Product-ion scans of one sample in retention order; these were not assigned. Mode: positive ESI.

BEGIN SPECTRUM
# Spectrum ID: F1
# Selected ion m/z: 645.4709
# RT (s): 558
mz,norm. int.
232.9094,9
233.0762,10
315.1592,6
331.1501,9
333.1648,62
334.1682,15
335.1825,13
359.1865,6
361.2034,12
361.2354,9
386.2386,8
389.2299,13
578.5099,18
641.4340,6
642.4698,39
643.0862,9
643.4568,183
645.4702,999
END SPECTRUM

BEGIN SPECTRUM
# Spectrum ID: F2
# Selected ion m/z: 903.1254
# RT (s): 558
mz,norm. int.
99.0800,8
117.0893,8
389.2526,13
429.2733,8
447.2992,8
621.4164,7
679.4633,8
737.4966,11
872.5723,15
873.0828,14
898.6588,15
899.6744,112
899.9432,8
900.1436,36
900.6593,82
901.1601,21
901.6161,148
903.1257,999
END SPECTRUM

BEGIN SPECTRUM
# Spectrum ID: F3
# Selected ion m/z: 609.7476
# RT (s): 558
mz,norm. int.
81.0312,19
147.0791,15
150.1291,14
186.1223,15
215.1407,22
227.2012,20
356.2504,17
357.2701,13
423.3680,15
563.3746,18
588.0586,13
606.4543,114
606.5568,17
607.2798,13
607.3182,13
607.4538,157
607.4940,203
609.7473,999
END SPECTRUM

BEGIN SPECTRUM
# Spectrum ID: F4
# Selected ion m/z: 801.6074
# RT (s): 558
mz,norm. int.
101.0682,15
226.9505,15
227.1990,21
307.2629,15
319.1831,10
323.2545,10
501.2792,14
516.2693,13
517.2790,23
601.4338,16
685.5083,10
797.5198,20
797.5658,18
797.6304,39
798.4923,10
798.6108,50
799.5424,116
801.6050,999
END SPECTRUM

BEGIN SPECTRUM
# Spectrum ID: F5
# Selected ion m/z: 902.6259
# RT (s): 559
mz,norm. int.
226.9495,6
233.1782,6
331.2312,6
337.1038,9
563.3738,5
737.5001,7
795.5421,7
853.6027,6
872.5782,17
873.0801,9
898.5788,6
898.6661,25
899.2780,14
899.6734,95
900.1442,34
900.2837,6
900.6571,74
902.6262,999
END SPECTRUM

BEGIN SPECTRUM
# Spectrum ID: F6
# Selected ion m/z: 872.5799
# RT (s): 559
mz,norm. int.
87.0439,41
559.4285,12
585.3364,16
587.3515,15
792.5302,11
827.0668,14
849.5798,113
850.0844,88
850.5878,26
851.0820,33
868.5748,29
868.6416,35
869.0743,26
869.3196,12
869.6204,89
870.0992,69
870.6108,148
872.5797,999
END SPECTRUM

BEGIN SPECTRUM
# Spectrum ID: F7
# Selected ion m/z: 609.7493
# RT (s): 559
mz,norm. int.
153.0908,14
157.1044,27
186.1205,16
215.1453,16
227.2001,17
237.2254,20
267.1767,22
317.1657,17
342.2264,15
389.2602,14
447.2865,18
467.3128,14
606.3756,19
606.4725,53
607.4639,170
607.4901,196
609.7493,999
END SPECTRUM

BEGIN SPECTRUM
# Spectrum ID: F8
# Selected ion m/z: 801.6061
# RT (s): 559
mz,norm. int.
87.0452,8
123.0415,10
226.9558,13
227.1980,12
307.2708,11
323.2574,13
391.2133,9
515.2683,14
515.3431,9
517.2780,13
517.3486,12
521.3090,13
601.4279,11
733.5551,9
797.6180,43
798.6043,42
799.5731,98
801.6060,999
END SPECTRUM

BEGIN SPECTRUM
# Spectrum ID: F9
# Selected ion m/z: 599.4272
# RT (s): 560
mz,norm. int.
159.0781,74
201.0884,36
205.0808,38
217.1168,73
315.1539,82
317.1705,143
319.1861,83
443.2938,33
443.3501,668
444.3548,154
447.2878,37
457.3595,40
485.3529,93
486.3667,29
596.4282,54
596.4943,64
597.4604,140
599.4250,999
END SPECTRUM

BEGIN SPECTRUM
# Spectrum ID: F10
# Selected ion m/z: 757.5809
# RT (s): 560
mz,norm. int.
183.0626,10
266.1476,15
305.1780,11
345.1700,14
347.1819,64
348.1880,12
359.1796,10
473.2504,10
475.2949,10
501.2849,34
753.5508,12
753.5806,16
754.0128,13
754.5363,26
754.5857,41
755.4426,11
755.5449,102
757.5776,999
END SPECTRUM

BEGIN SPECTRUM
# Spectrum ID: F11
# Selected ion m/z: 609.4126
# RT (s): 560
mz,norm. int.
81.0276,10
175.1284,10
227.1984,11
295.1895,19
313.2062,12
355.2248,14
411.3595,11
505.3423,19
543.4088,10
546.3657,12
563.3780,11
590.4645,10
602.4360,12
605.4255,19
605.4793,12
606.4602,71
607.4836,131
609.4125,999
END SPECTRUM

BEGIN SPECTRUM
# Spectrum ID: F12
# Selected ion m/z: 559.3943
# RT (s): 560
mz,norm. int.
151.0349,12
233.1138,12
247.1305,22
253.2671,9
261.1817,9
270.2753,11
277.1831,16
403.3255,20
405.3447,12
445.3199,15
523.8831,8
539.4257,10
556.4012,14
556.4485,19
556.5276,15
557.4180,109
557.4886,18
559.3959,999
END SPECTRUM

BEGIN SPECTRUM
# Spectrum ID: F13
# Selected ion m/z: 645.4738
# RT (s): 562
mz,norm. int.
189.0916,8
233.0764,11
235.0995,9
331.1547,14
331.1837,15
333.1674,74
334.1794,12
345.2038,17
345.2373,11
359.2207,16
361.1995,21
363.2101,15
385.2313,8
578.5087,25
642.4764,33
642.5518,15
643.4643,126
645.4734,999
END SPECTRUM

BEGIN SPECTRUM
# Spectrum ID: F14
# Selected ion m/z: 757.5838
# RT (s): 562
mz,norm. int.
150.1303,8
182.0540,10
227.2026,11
228.2055,8
307.1495,37
347.1812,24
418.2683,8
443.3351,8
475.2612,8
476.2991,8
501.2847,17
502.2798,9
557.4061,9
753.5757,15
754.5023,21
754.5855,36
755.5567,51
757.5826,999
END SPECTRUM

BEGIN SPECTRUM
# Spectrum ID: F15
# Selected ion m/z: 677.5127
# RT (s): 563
mz,norm. int.
307.2704,20
365.1358,42
389.2281,19
390.2343,31
391.2454,71
392.2489,22
397.2683,34
398.2775,18
399.2175,20
399.3154,24
435.2917,63
590.4703,22
673.5004,21
674.5010,153
674.5581,37
675.5001,335
675.9686,21
677.5181,999
END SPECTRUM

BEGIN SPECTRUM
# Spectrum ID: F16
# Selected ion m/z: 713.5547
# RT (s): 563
mz,norm. int.
221.1600,8
227.2025,9
251.0509,8
282.2239,7
357.2819,7
399.2195,8
429.2628,26
431.2812,7
435.2714,9
497.2806,85
498.2788,12
513.3839,8
578.5106,8
709.5593,13
710.5510,28
711.4677,13
711.5301,58
713.5570,999
END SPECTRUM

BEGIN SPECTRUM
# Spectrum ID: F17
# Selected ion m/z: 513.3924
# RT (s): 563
mz,norm. int.
142.9401,11
160.9484,8
185.1962,10
201.0887,234
202.0908,35
217.1215,16
219.1065,9
259.1721,10
365.9054,8
417.3786,8
470.4012,13
492.4180,15
494.4541,8
510.4228,44
511.3060,10
511.3862,10
511.4360,18
513.3929,999
END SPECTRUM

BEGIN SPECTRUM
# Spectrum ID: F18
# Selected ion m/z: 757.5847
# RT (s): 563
mz,norm. int.
182.0570,11
227.2003,14
307.1501,9
345.1645,12
347.1837,20
418.2745,9
497.2728,17
501.2780,10
557.4043,14
691.4851,12
692.5817,10
693.5887,13
717.4258,30
753.5883,36
754.5646,37
755.5395,66
755.5885,53
757.5813,999
END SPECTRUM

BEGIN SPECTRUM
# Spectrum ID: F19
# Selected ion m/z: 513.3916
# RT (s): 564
mz,norm. int.
160.9492,6
201.0886,138
202.0934,22
217.1179,7
219.0995,6
261.1605,7
416.3620,6
510.4081,20
511.3250,8
511.3711,7
511.4232,15
513.3903,999
END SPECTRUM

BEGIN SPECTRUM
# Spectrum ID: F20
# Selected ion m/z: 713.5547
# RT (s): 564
mz,norm. int.
194.1658,9
227.2009,15
323.2578,15
401.2338,8
403.2519,9
415.2128,7
429.2582,13
430.2627,6
431.2784,12
441.2139,7
497.2374,6
497.2809,48
498.2794,13
514.3750,6
709.5754,14
710.5703,23
711.5223,56
713.5538,999
END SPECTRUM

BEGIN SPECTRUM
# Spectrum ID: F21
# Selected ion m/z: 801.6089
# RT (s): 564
mz,norm. int.
182.0537,12
227.1997,20
228.2062,14
251.1230,7
345.1997,7
503.3010,11
513.3145,9
515.2696,11
517.2758,18
599.4632,9
601.4313,14
759.4902,7
797.5848,32
797.6746,10
798.5616,45
798.6053,31
799.5648,64
801.6073,999
END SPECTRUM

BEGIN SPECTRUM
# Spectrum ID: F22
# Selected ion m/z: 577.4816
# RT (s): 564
mz,norm. int.
164.9171,14
167.0673,16
261.1458,262
262.1486,296
263.1507,26
276.1673,14
289.1774,42
290.1831,29
291.2002,21
319.2184,26
490.4675,16
573.4597,31
574.4540,999
574.5932,18
574.8867,16
575.3517,34
575.4578,529
577.4795,610
END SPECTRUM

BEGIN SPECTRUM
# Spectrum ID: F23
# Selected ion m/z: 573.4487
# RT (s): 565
mz,norm. int.
146.1038,6
201.0880,6
261.1462,320
262.1486,58
263.1477,8
275.1595,17
276.1626,5
289.1791,26
290.1796,8
291.1951,13
417.3384,7
570.4606,14
571.4326,44
573.4484,999
END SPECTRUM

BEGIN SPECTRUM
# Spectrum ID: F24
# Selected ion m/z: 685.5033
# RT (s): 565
mz,norm. int.
127.1118,14
249.1069,18
261.1522,16
317.1691,16
377.2299,24
397.2220,13
399.2118,122
400.2199,54
401.2302,999
402.2346,243
403.2425,74
405.2276,22
427.2437,19
681.5683,69
682.4757,29
682.5568,90
683.4821,238
685.5016,905
END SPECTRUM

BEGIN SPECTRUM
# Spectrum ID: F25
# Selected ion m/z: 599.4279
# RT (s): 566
mz,norm. int.
150.1292,7
289.1421,7
315.1566,529
316.1602,93
317.1667,29
317.2067,11
319.1880,23
321.2433,7
343.2204,12
345.2022,6
445.3606,13
596.4294,15
596.4628,19
596.4919,14
596.5872,7
597.4652,32
597.5004,22
599.4292,999
END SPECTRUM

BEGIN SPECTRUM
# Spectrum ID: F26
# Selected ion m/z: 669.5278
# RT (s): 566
mz,norm. int.
307.2623,8
323.2574,8
361.2079,9
383.2182,9
385.1988,80
386.2002,20
387.2084,10
387.2438,9
388.2179,9
391.2409,11
401.2295,39
402.2314,9
666.2104,20
666.5162,31
666.7773,10
666.9595,9
667.5065,55
669.5272,999
END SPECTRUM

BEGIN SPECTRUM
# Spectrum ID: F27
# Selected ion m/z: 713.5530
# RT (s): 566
mz,norm. int.
150.1278,10
227.1963,8
337.1062,7
401.2290,40
402.2193,8
402.2423,10
417.2205,8
419.2413,6
429.2629,15
497.2844,15
578.5125,12
709.5602,9
710.5137,15
710.5632,23
710.6354,8
711.5233,49
711.5662,34
713.5525,999
END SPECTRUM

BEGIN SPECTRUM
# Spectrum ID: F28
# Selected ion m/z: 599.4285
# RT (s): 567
mz,norm. int.
150.1311,9
315.1565,388
316.1598,73
317.1725,47
319.1854,36
320.1877,6
321.2384,12
341.2029,11
343.2191,10
379.7393,5
443.3496,5
596.4345,15
596.4802,13
596.5992,9
597.4130,13
597.4791,39
599.4283,999
END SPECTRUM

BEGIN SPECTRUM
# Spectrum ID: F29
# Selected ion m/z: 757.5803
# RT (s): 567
mz,norm. int.
227.2005,12
228.2058,7
289.1383,6
347.1853,32
349.2062,6
401.2289,7
447.2624,6
469.2862,6
471.2934,6
501.3283,7
557.4063,7
603.4537,8
753.5907,10
754.5450,13
754.5889,20
755.5447,44
755.5953,41
757.5797,999
END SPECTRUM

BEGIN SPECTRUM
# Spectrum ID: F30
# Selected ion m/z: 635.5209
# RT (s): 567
mz,norm. int.
101.0721,10
147.1190,16
153.0918,11
209.1174,16
347.2230,15
348.2316,11
349.1964,10
357.2780,40
358.2932,10
383.2237,11
569.4697,12
609.4296,13
632.4630,60
632.9516,11
633.3356,16
633.5021,429
633.6290,11
635.5229,999
END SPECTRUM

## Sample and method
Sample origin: Homo sapiens
Mass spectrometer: maXis
Sample: material: feces
Study: Danone fermentation study
Tags: fecal, fermentation, fermented foods
